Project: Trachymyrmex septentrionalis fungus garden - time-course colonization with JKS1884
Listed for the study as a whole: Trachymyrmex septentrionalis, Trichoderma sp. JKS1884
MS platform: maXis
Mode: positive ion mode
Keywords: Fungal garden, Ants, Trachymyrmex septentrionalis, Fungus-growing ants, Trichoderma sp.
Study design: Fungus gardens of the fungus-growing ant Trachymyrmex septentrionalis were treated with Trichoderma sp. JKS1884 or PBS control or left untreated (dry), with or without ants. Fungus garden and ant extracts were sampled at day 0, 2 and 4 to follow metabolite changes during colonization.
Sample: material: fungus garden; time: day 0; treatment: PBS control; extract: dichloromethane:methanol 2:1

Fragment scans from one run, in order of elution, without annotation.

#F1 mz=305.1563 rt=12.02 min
#m/z (Th) | Int.
98.0547 | 7
166.1572 | 7
191.1243 | 6
243.1266 | 6
249.1075 | 6
269.9260 | 5
289.1620 | 8
305.1561 | 100

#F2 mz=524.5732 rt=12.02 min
#m/z (Th) | Int.
239.2513 | 10
240.2733 | 9
256.2986 | 9
268.2961 | 24
270.3187 | 16
296.3347 | 22
297.3303 | 12
328.3550 | 14
522.5845 | 100
524.5732 | 32

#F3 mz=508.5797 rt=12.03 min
#m/z (Th) | Int.
256.2983 | 3
272.2934 | 2
284.3308 | 4
300.3273 | 2
310.3414 | 2
338.3778 | 4
356.3864 | 30
357.3916 | 6
506.5684 | 3
508.5792 | 100

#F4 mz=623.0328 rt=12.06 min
#m/z (Th) | Int.
393.9679 | 24
413.9784 | 13
415.9715 | 22
455.9870 | 18
475.9860 | 13
477.9880 | 43
540.0035 | 85
558.0227 | 29
621.4216 | 15
623.0347 | 100

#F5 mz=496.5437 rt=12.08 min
#m/z (Th) | Int.
268.2959 | 4
282.3118 | 10
296.3229 | 4
300.3256 | 100
301.3286 | 24
302.3398 | 5
336.7881 | 4
339.3827 | 5
354.8032 | 5
494.5636 | 27

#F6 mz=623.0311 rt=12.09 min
#m/z (Th) | Int.
393.9759 | 20
413.9762 | 12
415.9709 | 19
455.9824 | 16
475.9951 | 26
477.9881 | 40
540.0087 | 82
558.0114 | 30
620.7219 | 14
623.0325 | 100

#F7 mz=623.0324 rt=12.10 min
#m/z (Th) | Int.
331.9540 | 15
351.9584 | 15
393.9694 | 22
413.9786 | 18
455.9900 | 19
475.9875 | 27
477.9854 | 47
540.0069 | 81
558.0140 | 37
623.0328 | 100

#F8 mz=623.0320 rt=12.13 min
#m/z (Th) | Int.
331.9550 | 11
393.9708 | 26
413.9766 | 12
415.9736 | 16
455.9873 | 30
475.9929 | 27
477.9901 | 33
540.0066 | 100
558.0157 | 37
623.0307 | 92

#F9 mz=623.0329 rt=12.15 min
#m/z (Th) | Int.
331.9527 | 12
393.9684 | 25
413.9773 | 21
415.9743 | 17
455.9861 | 23
475.9919 | 27
477.9879 | 48
540.0063 | 91
558.0175 | 31
623.0327 | 100

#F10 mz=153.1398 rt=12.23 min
#m/z (Th) | Int.
96.0860 | 4
108.0845 | 4
110.0719 | 4
111.0956 | 4
125.1067 | 11
136.1010 | 8
137.0985 | 6
137.1156 | 4
151.1269 | 6
153.1396 | 100

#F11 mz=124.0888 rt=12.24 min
#m/z (Th) | Int.
107.0639 | 12
108.0641 | 3
121.0969 | 2
122.0984 | 2
124.0885 | 100

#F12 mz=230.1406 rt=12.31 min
#m/z (Th) | Int.
107.0625 | 18
108.0644 | 2
124.0892 | 34
125.0919 | 3
148.0886 | 17
149.0831 | 21
150.0894 | 3
172.0879 | 5
189.1151 | 11
230.1398 | 100

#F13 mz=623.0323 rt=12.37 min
#m/z (Th) | Int.
393.9695 | 26
413.9769 | 15
415.9728 | 16
455.9848 | 19
475.9942 | 20
477.9888 | 42
540.0056 | 100
541.0076 | 13
558.0162 | 37
623.0319 | 100

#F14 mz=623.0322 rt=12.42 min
#m/z (Th) | Int.
331.9539 | 12
393.9702 | 21
413.9750 | 15
415.9724 | 14
455.9868 | 19
475.9935 | 26
477.9894 | 41
540.0054 | 100
558.0172 | 33
623.0320 | 100

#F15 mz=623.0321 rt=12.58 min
#m/z (Th) | Int.
331.9525 | 12
393.9695 | 21
413.9773 | 16
415.9731 | 13
455.9869 | 19
475.9930 | 21
477.9889 | 38
540.0057 | 100
558.0181 | 35
623.0328 | 97

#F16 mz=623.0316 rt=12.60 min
#m/z (Th) | Int.
393.9688 | 24
413.9757 | 14
415.9713 | 14
455.9874 | 21
475.9926 | 25
477.9888 | 37
540.0055 | 98
541.0087 | 11
558.0162 | 37
623.0319 | 100

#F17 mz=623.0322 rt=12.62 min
#m/z (Th) | Int.
331.9530 | 12
393.9691 | 24
413.9764 | 16
415.9716 | 13
455.9864 | 19
475.9923 | 22
477.9888 | 36
540.0056 | 100
558.0169 | 31
623.0323 | 87

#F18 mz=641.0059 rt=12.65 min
#m/z (Th) | Int.
250.9376 | 7
334.8919 | 6
364.3411 | 7
393.9730 | 6
518.0051 | 7
539.1657 | 8
602.0287 | 100
603.0258 | 23
617.9604 | 8
622.0474 | 10

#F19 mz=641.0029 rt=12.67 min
#m/z (Th) | Int.
335.1784 | 9
455.9808 | 10
495.3160 | 10
519.9961 | 10
562.0032 | 13
582.0111 | 14
601.9478 | 11
602.0215 | 100
619.9718 | 11
622.0266 | 16

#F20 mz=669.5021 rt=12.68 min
#m/z (Th) | Int.
540.0130 | 6
557.9617 | 2
574.8623 | 3
602.0162 | 16
603.0208 | 3
622.0301 | 100
623.0355 | 15
624.0324 | 7
648.9781 | 3
649.4789 | 3

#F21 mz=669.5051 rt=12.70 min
#m/z (Th) | Int.
540.0019 | 6
582.0311 | 3
602.0216 | 12
622.0320 | 100
623.0326 | 21
624.0425 | 3
639.5023 | 2
640.9991 | 5
648.9809 | 3
659.9774 | 3

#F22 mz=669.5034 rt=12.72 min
#m/z (Th) | Int.
300.9757 | 3
520.0073 | 3
539.9830 | 3
540.0069 | 4
558.0317 | 3
602.0240 | 14
621.9294 | 3
622.0274 | 100
623.0427 | 12
638.9875 | 3

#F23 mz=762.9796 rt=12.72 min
#m/z (Th) | Int.
540.0148 | 22
582.0133 | 19
602.0259 | 60
603.0251 | 16
622.0273 | 14
677.9631 | 55
695.9738 | 100
705.9818 | 19
721.9522 | 59
739.9611 | 60

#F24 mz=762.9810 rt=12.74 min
#m/z (Th) | Int.
540.0012 | 15
602.0291 | 58
622.0372 | 19
677.9636 | 75
695.9720 | 100
696.9638 | 21
721.9523 | 54
722.9600 | 15
739.9692 | 34
740.9601 | 16

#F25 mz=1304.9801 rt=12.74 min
#m/z (Th) | Int.
622.0291 | 29
684.9568 | 9
685.9645 | 15
701.9617 | 100
702.9664 | 18
703.9583 | 51
711.1868 | 7
711.9530 | 10
713.9408 | 8
1304.9679 | 18

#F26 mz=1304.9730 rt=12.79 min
#m/z (Th) | Int.
622.0349 | 38
623.0425 | 7
683.9606 | 26
685.9550 | 11
701.9632 | 100
702.9500 | 7
702.9938 | 8
703.9634 | 59
711.9630 | 16
1304.9656 | 32

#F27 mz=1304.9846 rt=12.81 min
#m/z (Th) | Int.
622.0271 | 36
683.9672 | 19
701.9649 | 100
702.9717 | 11
703.9617 | 34
704.9673 | 7
705.9898 | 6
711.9548 | 14
765.3422 | 6
1304.9749 | 19

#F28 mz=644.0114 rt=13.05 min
#m/z (Th) | Int.
393.9669 | 12
455.9865 | 11
518.0014 | 12
540.0032 | 19
582.0144 | 17
602.0208 | 62
603.0427 | 13
621.9722 | 12
639.9592 | 10
644.0106 | 100

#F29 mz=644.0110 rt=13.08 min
#m/z (Th) | Int.
248.9729 | 6
455.9911 | 7
458.9922 | 9
512.7756 | 6
540.0186 | 11
562.0146 | 7
582.0170 | 9
602.0250 | 53
603.0195 | 15
644.0134 | 100

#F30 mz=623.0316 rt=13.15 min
#m/z (Th) | Int.
331.9536 | 12
393.9700 | 23
413.9756 | 16
415.9729 | 15
455.9871 | 21
475.9928 | 24
477.9877 | 41
540.0051 | 100
558.0148 | 37
623.0313 | 92

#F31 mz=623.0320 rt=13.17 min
#m/z (Th) | Int.
393.9695 | 24
413.9762 | 15
415.9723 | 15
455.9862 | 21
475.9932 | 23
477.9886 | 40
540.0056 | 100
541.0084 | 12
558.0170 | 35
623.0315 | 89

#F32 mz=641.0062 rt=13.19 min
#m/z (Th) | Int.
299.1702 | 6
398.9634 | 7
540.0076 | 7
562.0210 | 7
579.9777 | 8
582.0422 | 6
602.0239 | 100
622.0375 | 7
637.9686 | 7
641.0121 | 14

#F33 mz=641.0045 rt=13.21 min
#m/z (Th) | Int.
356.1078 | 4
414.9629 | 4
517.9951 | 7
539.8373 | 5
540.0021 | 6
582.0364 | 4
583.0330 | 5
602.0215 | 100
603.0219 | 22
641.0128 | 7

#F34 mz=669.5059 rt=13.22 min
#m/z (Th) | Int.
359.0258 | 3
395.9735 | 3
540.0118 | 7
541.0228 | 4
542.0265 | 4
602.0250 | 17
621.9188 | 5
622.0260 | 100
623.0345 | 16
654.5273 | 3

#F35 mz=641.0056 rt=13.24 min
#m/z (Th) | Int.
319.1287 | 6
331.2415 | 9
382.8594 | 9
539.9993 | 6
562.0034 | 6
582.0207 | 10
602.0250 | 100
603.0281 | 12
622.0081 | 8
641.0080 | 12

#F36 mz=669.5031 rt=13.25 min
#m/z (Th) | Int.
475.9894 | 3
539.9917 | 8
582.0049 | 4
602.0264 | 20
603.0148 | 3
622.0300 | 100
623.0300 | 24
624.0385 | 9
639.4788 | 3
650.0057 | 3

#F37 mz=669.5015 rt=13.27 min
#m/z (Th) | Int.
356.9225 | 3
494.2409 | 3
540.0091 | 12
552.0377 | 3
562.0031 | 3
602.0261 | 14
621.9323 | 3
622.0276 | 100
623.0317 | 17
624.0300 | 6

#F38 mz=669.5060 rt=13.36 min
#m/z (Th) | Int.
119.0018 | 4
330.9418 | 4
457.9611 | 4
477.9826 | 9
519.9966 | 5
540.0027 | 12
602.0234 | 11
621.9579 | 9
622.0309 | 100
623.0313 | 19

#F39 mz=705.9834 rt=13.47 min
#m/z (Th) | Int.
352.9586 | 6
573.9570 | 7
582.0359 | 10
602.0226 | 62
639.9772 | 11
644.0164 | 100
645.0234 | 21
685.9874 | 13
686.9800 | 8
705.9889 | 37

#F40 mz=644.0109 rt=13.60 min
#m/z (Th) | Int.
393.9769 | 6
418.9517 | 6
455.9940 | 6
518.0087 | 9
582.0314 | 10
602.0280 | 34
603.0277 | 12
622.0270 | 6
637.9759 | 6
644.0096 | 100

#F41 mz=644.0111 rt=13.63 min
#m/z (Th) | Int.
311.9429 | 8
351.9630 | 7
455.9889 | 10
518.0051 | 10
540.0107 | 10
602.0233 | 68
603.0112 | 10
617.9656 | 7
639.9700 | 9
644.0126 | 100

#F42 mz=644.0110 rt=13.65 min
#m/z (Th) | Int.
352.9186 | 5
456.0001 | 6
518.0044 | 7
520.0098 | 6
539.9942 | 5
582.0137 | 9
602.0220 | 37
603.0112 | 9
639.8823 | 5
644.0133 | 100

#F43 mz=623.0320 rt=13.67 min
#m/z (Th) | Int.
331.9533 | 12
393.9705 | 23
413.9762 | 15
415.9716 | 15
455.9872 | 22
475.9929 | 24
477.9890 | 41
540.0060 | 100
558.0161 | 33
623.0327 | 90

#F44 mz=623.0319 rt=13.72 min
#m/z (Th) | Int.
393.9701 | 24
413.9759 | 17
415.9719 | 16
455.9854 | 22
475.9927 | 25
477.9884 | 41
540.0058 | 100
541.0072 | 13
558.0159 | 36
623.0320 | 91

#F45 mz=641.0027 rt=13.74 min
#m/z (Th) | Int.
209.0140 | 4
393.3338 | 5
538.0128 | 5
539.9968 | 7
582.0179 | 8
602.0239 | 100
602.9574 | 7
603.0197 | 8
622.0312 | 6
640.9986 | 21

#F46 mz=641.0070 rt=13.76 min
#m/z (Th) | Int.
109.1012 | 6
354.9125 | 7
455.9990 | 7
517.9999 | 12
538.0241 | 8
540.0103 | 7
582.0233 | 11
602.0269 | 100
603.0209 | 20
604.0363 | 8

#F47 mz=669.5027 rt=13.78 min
#m/z (Th) | Int.
272.9402 | 5
475.9826 | 7
540.0089 | 13
558.0129 | 9
602.0247 | 22
622.0272 | 100
623.0312 | 11
624.0378 | 6
624.0671 | 8
639.9595 | 5

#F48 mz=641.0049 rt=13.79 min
#m/z (Th) | Int.
234.0654 | 6
302.1860 | 7
352.9425 | 6
476.9686 | 6
524.0560 | 5
541.9969 | 5
562.0349 | 12
582.0102 | 10
602.0243 | 100
604.0239 | 6

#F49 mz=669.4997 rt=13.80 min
#m/z (Th) | Int.
331.0000 | 5
540.0129 | 12
602.0030 | 12
603.0304 | 6
618.9727 | 5
622.0260 | 100
623.0404 | 20
641.0052 | 6
641.5004 | 6
650.0029 | 4

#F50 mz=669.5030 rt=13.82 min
#m/z (Th) | Int.
203.0468 | 5
222.9865 | 6
341.0050 | 4
362.8315 | 6
602.0194 | 17
621.9578 | 5
622.0278 | 100
623.0303 | 29
624.0249 | 5
630.4733 | 7

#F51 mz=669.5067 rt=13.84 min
#m/z (Th) | Int.
478.0059 | 5
539.9947 | 6
558.0377 | 4
561.9169 | 3
602.0166 | 17
603.0231 | 6
622.0291 | 100
623.0410 | 21
641.0192 | 6
648.9747 | 4
